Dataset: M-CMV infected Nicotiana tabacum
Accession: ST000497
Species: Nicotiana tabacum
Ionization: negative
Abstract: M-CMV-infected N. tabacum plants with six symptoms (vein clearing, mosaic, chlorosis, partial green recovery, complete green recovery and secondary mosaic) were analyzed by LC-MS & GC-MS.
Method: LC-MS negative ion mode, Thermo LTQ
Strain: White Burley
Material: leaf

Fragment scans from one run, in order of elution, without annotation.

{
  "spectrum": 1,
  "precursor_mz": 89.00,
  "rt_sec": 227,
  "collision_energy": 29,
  "masses": [88.79, 87.79],
  "heights": [999, 131]
}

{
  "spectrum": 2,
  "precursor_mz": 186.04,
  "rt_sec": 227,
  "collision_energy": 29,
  "masses": [186.09, 167.97, 166.98, 165.98, 165.37, 155.00, 153.95, 149.04, 147.97, 147.03, 145.99, 145.02, 140.93, 135.91, 134.56, 124.87, 123.74, 122.88, 121.86, 120.65, 116.91, 115.87, 114.82, 110.92, 110.19, 92.86, 91.76, 90.82, 89.82],
  "heights": [60, 364, 999, 303, 65, 61, 70, 129, 424, 309, 90, 79, 203, 68, 86, 250, 343, 147, 53, 48, 109, 113, 42, 45, 49, 231, 192, 176, 100]
}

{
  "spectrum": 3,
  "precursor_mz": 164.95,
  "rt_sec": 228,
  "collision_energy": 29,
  "masses": [164.88, 149.80, 148.76, 146.93, 136.84, 135.91, 135.04, 132.96, 131.88, 122.01, 120.79, 119.91, 118.90, 117.80, 105.98, 102.96, 101.90, 100.83, 99.91, 92.85, 91.75, 86.91, 75.83, 74.84, 73.78, 60.59, 59.70, 58.72],
  "heights": [460, 94, 549, 418, 999, 277, 97, 404, 102, 54, 478, 51, 124, 108, 54, 118, 317, 115, 87, 219, 42, 162, 87, 190, 290, 105, 82, 53]
}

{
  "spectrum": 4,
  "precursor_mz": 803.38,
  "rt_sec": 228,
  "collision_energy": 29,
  "masses": [772.36, 771.30, 667.36],
  "heights": [371, 999, 57]
}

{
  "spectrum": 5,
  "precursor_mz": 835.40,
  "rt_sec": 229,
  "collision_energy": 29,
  "masses": [804.33, 803.36, 771.45],
  "heights": [147, 999, 192]
}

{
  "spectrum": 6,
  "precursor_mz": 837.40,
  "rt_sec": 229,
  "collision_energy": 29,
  "masses": [805.36, 804.33, 803.47, 772.52, 771.54],
  "heights": [100, 367, 999, 72, 128]
}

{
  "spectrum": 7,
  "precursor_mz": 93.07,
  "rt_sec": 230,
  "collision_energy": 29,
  "masses": [92.81, 90.04],
  "heights": [999, 1]
}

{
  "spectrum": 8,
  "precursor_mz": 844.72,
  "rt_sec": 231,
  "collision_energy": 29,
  "masses": [834.46, 827.45, 826.18, 825.56, 814.58, 813.50, 812.55, 811.33, 808.37, 799.65, 781.31, 767.64, 753.15, 752.04, 738.38, 721.39, 719.44, 711.70, 693.59, 681.62, 561.54, 558.64, 545.18, 530.49, 517.57, 291.19, 289.17],
  "heights": [109, 59, 256, 88, 274, 574, 98, 999, 98, 59, 336, 163, 164, 79, 110, 180, 81, 223, 47, 172, 47, 131, 367, 47, 390, 64, 133]
}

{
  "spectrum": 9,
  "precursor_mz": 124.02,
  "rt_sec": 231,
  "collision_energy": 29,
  "masses": [123.83, 105.95, 104.96, 103.97, 91.80, 90.74, 79.61, 61.76, 59.69],
  "heights": [403, 63, 180, 136, 51, 72, 877, 999, 41]
}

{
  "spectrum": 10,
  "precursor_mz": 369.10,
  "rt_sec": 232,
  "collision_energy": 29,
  "masses": [178.92, 160.92, 142.99, 118.82, 112.94],
  "heights": [999, 122, 131, 80, 56]
}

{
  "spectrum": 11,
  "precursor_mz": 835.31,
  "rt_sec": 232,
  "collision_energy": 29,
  "masses": [804.33, 803.29, 772.36, 771.35, 727.33, 712.36],
  "heights": [315, 999, 124, 311, 48, 56]
}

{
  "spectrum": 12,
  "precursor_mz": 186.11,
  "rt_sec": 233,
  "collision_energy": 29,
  "masses": [185.98, 169.04, 167.93, 166.87, 165.95, 155.08, 153.83, 148.90, 147.86, 146.95, 145.92, 140.90, 139.87, 135.97, 134.88, 124.95, 123.96, 122.98, 121.94, 121.15, 116.78, 115.93, 93.79, 92.81, 91.82, 90.97, 89.92, 88.92],
  "heights": [70, 58, 488, 999, 359, 101, 52, 62, 368, 321, 120, 212, 44, 89, 55, 309, 362, 147, 222, 41, 54, 126, 43, 131, 252, 133, 72, 72]
}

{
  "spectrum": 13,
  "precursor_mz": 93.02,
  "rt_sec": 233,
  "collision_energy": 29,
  "masses": [92.75, 61.95],
  "heights": [999, 1]
}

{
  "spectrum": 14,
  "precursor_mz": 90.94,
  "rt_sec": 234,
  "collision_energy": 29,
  "masses": [90.76, 89.00, 76.90, 72.91, 60.89, 59.97],
  "heights": [999, 10, 1, 1, 1, 1]
}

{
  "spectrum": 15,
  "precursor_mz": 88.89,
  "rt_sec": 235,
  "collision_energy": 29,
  "masses": [88.81, 87.98],
  "heights": [999, 234]
}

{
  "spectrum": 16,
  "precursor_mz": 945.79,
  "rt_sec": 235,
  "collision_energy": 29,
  "masses": [928.00, 925.10, 924.35, 914.60, 913.59, 912.54, 909.66, 905.06, 904.16, 902.54, 898.84, 897.44, 882.96, 878.48, 870.37, 869.20, 864.95, 851.25, 844.48, 842.45, 805.46, 731.36, 616.32, 582.33, 484.04],
  "heights": [347, 383, 242, 694, 843, 441, 982, 946, 203, 999, 654, 369, 651, 312, 202, 425, 132, 763, 148, 256, 328, 343, 118, 118, 931]
}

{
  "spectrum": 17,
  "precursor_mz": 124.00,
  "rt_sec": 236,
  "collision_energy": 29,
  "masses": [123.93, 104.84, 103.84, 90.77, 79.80, 79.11, 61.71, 59.79],
  "heights": [487, 172, 74, 50, 503, 139, 999, 49]
}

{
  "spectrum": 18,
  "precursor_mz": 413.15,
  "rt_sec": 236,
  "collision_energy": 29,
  "masses": [241.93, 240.81],
  "heights": [76, 999]
}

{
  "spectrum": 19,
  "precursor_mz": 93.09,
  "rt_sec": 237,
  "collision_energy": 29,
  "masses": [92.78, 73.95, 61.89],
  "heights": [999, 4, 1]
}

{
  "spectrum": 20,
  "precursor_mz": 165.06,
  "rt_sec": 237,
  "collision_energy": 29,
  "masses": [164.79, 149.92, 148.90, 146.93, 136.88, 135.98, 132.90, 120.83, 101.79, 100.86, 74.81, 73.92],
  "heights": [190, 118, 999, 82, 209, 86, 83, 84, 45, 67, 50, 57]
}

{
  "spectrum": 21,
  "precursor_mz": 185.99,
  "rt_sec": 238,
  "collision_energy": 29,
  "masses": [185.94, 170.97, 168.84, 167.95, 166.91, 165.82, 165.16, 154.99, 154.03, 152.79, 148.91, 147.80, 146.95, 145.95, 140.97, 140.01, 135.87, 135.02, 134.27, 125.06, 123.99, 122.93, 121.97, 116.89, 115.77, 111.75, 110.18, 93.72, 92.85, 91.77, 90.88, 89.93, 88.75],
  "heights": [101, 49, 91, 535, 999, 533, 86, 197, 50, 61, 143, 349, 464, 163, 287, 89, 114, 73, 69, 377, 339, 195, 134, 214, 155, 52, 51, 47, 302, 233, 202, 131, 73]
}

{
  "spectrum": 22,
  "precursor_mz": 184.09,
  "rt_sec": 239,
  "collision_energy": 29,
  "masses": [171.11, 166.98, 165.96, 165.04, 163.91, 154.90, 153.94, 152.89, 147.92, 146.96, 145.93, 145.00, 140.90, 139.94, 138.91, 132.83, 131.99, 124.02, 122.74, 121.72, 120.92, 119.70, 115.92, 114.89, 112.95, 110.86, 92.79, 91.85, 90.78, 88.75, 68.80],
  "heights": [110, 77, 999, 866, 116, 183, 89, 138, 90, 314, 301, 73, 350, 269, 460, 128, 74, 132, 56, 45, 351, 48, 152, 187, 66, 50, 117, 68, 112, 579, 58]
}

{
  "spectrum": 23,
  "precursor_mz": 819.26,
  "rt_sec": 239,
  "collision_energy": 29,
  "masses": [788.38, 787.33, 776.37, 775.35, 697.32, 696.25, 518.22, 517.21, 301.22, 256.91],
  "heights": [75, 263, 49, 134, 50, 61, 143, 999, 109, 48]
}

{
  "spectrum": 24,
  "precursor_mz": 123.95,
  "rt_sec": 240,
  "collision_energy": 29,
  "masses": [123.91, 104.80, 93.05, 91.75, 90.78, 79.61, 61.66, 59.84],
  "heights": [679, 223, 48, 71, 61, 797, 999, 67]
}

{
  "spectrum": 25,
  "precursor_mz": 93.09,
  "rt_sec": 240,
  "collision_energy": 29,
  "masses": [92.69],
  "heights": [999]
}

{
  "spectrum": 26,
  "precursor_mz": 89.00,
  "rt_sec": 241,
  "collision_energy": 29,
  "masses": [88.76, 87.85],
  "heights": [999, 162]
}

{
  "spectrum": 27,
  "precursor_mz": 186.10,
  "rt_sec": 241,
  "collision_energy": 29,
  "masses": [186.30, 168.86, 167.97, 166.89, 165.88, 165.26, 155.93, 154.93, 153.92, 153.14, 148.79, 147.95, 146.95, 145.87, 142.01, 140.96, 135.80, 134.79, 125.07, 123.93, 123.00, 121.91, 121.02, 116.73, 115.76, 114.91, 110.51, 109.63, 102.76, 93.97, 92.91, 91.80, 90.88, 89.84, 88.74, 74.89],
  "heights": [76, 72, 288, 999, 383, 47, 49, 103, 58, 58, 133, 351, 476, 139, 51, 165, 49, 109, 307, 390, 147, 114, 53, 109, 165, 59, 54, 44, 40, 40, 231, 256, 147, 62, 52, 85]
}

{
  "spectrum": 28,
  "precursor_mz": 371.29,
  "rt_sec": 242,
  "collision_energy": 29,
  "masses": [209.09, 160.93, 158.94, 142.90, 112.73],
  "heights": [276, 999, 95, 52, 92]
}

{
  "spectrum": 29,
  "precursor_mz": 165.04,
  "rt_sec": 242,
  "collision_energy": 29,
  "masses": [164.77, 149.84, 148.79, 147.89, 146.92, 142.76, 137.94, 136.79, 135.93, 133.82, 132.95, 131.86, 121.95, 120.95, 119.75, 118.88, 117.75, 114.76, 105.00, 102.89, 101.83, 100.83, 99.88, 92.87, 91.92, 86.88, 86.09, 84.79, 75.80, 74.77, 73.66, 60.86, 59.78, 58.78],
  "heights": [301, 93, 779, 103, 377, 45, 77, 999, 256, 160, 347, 59, 45, 344, 44, 48, 150, 57, 67, 157, 221, 228, 96, 235, 57, 120, 48, 50, 72, 192, 240, 46, 118, 56]
}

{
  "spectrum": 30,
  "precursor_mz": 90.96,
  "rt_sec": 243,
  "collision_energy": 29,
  "masses": [90.74, 58.90],
  "heights": [999, 1]
}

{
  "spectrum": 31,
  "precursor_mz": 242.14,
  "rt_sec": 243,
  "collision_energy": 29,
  "masses": [226.04, 225.05, 182.02, 181.10],
  "heights": [134, 999, 99, 644]
}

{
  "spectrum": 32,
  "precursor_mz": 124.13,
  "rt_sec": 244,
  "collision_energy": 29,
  "masses": [123.88, 104.88, 103.73, 92.82, 91.71, 90.72, 79.75, 79.00, 61.68, 59.82],
  "heights": [477, 232, 47, 48, 58, 51, 598, 168, 999, 45]
}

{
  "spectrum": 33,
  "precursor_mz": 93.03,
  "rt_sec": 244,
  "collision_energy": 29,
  "masses": [92.82, 72.88, 62.00, 59.97],
  "heights": [999, 6, 1, 1]
}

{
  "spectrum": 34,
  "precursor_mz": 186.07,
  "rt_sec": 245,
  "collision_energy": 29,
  "masses": [186.10, 168.00, 166.88, 165.81, 154.93, 153.95, 149.09, 147.96, 146.97, 146.03, 144.64, 141.95, 140.95, 135.86, 135.03, 133.82, 124.82, 123.87, 122.81, 121.89, 116.92, 115.88, 110.80, 92.84, 91.83, 90.87, 89.83, 88.85],
  "heights": [86, 438, 999, 323, 106, 63, 135, 401, 551, 216, 44, 76, 177, 93, 80, 41, 229, 449, 136, 132, 110, 168, 56, 266, 257, 212, 61, 54]
}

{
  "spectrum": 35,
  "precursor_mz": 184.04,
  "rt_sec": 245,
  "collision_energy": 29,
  "masses": [170.91, 167.17, 165.98, 165.04, 163.94, 155.83, 154.95, 154.09, 152.69, 147.97, 146.98, 145.96, 144.86, 141.05, 139.95, 138.90, 137.73, 133.77, 132.95, 131.79, 126.99, 123.95, 122.25, 120.72, 119.75, 115.85, 114.77, 112.95, 110.92, 101.83, 92.81, 91.88, 90.81, 89.89, 88.71, 68.80],
  "heights": [148, 116, 999, 602, 131, 104, 172, 80, 67, 113, 248, 266, 71, 205, 105, 421, 53, 93, 106, 85, 67, 179, 75, 229, 159, 51, 118, 52, 71, 60, 118, 98, 280, 103, 660, 78]
}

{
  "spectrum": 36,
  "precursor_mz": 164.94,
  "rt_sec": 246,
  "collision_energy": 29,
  "masses": [164.95, 149.99, 148.89, 148.27, 147.03, 145.97, 136.83, 135.99, 135.06, 132.98, 131.97, 121.79, 120.78, 119.85, 118.90, 118.03, 114.07, 102.80, 101.83, 100.81, 99.83, 92.89, 91.87, 86.80, 84.80, 83.82, 75.90, 74.81, 73.85, 60.77, 59.85, 58.78],
  "heights": [412, 77, 590, 176, 333, 57, 999, 239, 54, 323, 117, 52, 401, 81, 47, 75, 60, 104, 169, 174, 76, 191, 42, 123, 48, 45, 69, 155, 267, 55, 51, 55]
}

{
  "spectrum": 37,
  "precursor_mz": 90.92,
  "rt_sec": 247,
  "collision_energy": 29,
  "masses": [90.78, 71.98, 70.89, 58.94],
  "heights": [999, 2, 2, 1]
}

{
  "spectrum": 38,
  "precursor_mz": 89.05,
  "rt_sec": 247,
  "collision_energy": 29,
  "masses": [88.77, 87.85],
  "heights": [999, 131]
}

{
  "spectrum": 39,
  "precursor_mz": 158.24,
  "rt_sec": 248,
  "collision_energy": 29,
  "masses": [158.15, 157.05],
  "heights": [999, 47]
}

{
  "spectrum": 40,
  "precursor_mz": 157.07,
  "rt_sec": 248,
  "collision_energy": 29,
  "masses": [157.28, 130.85, 112.89, 97.96, 81.97],
  "heights": [999, 1, 3, 1, 1]
}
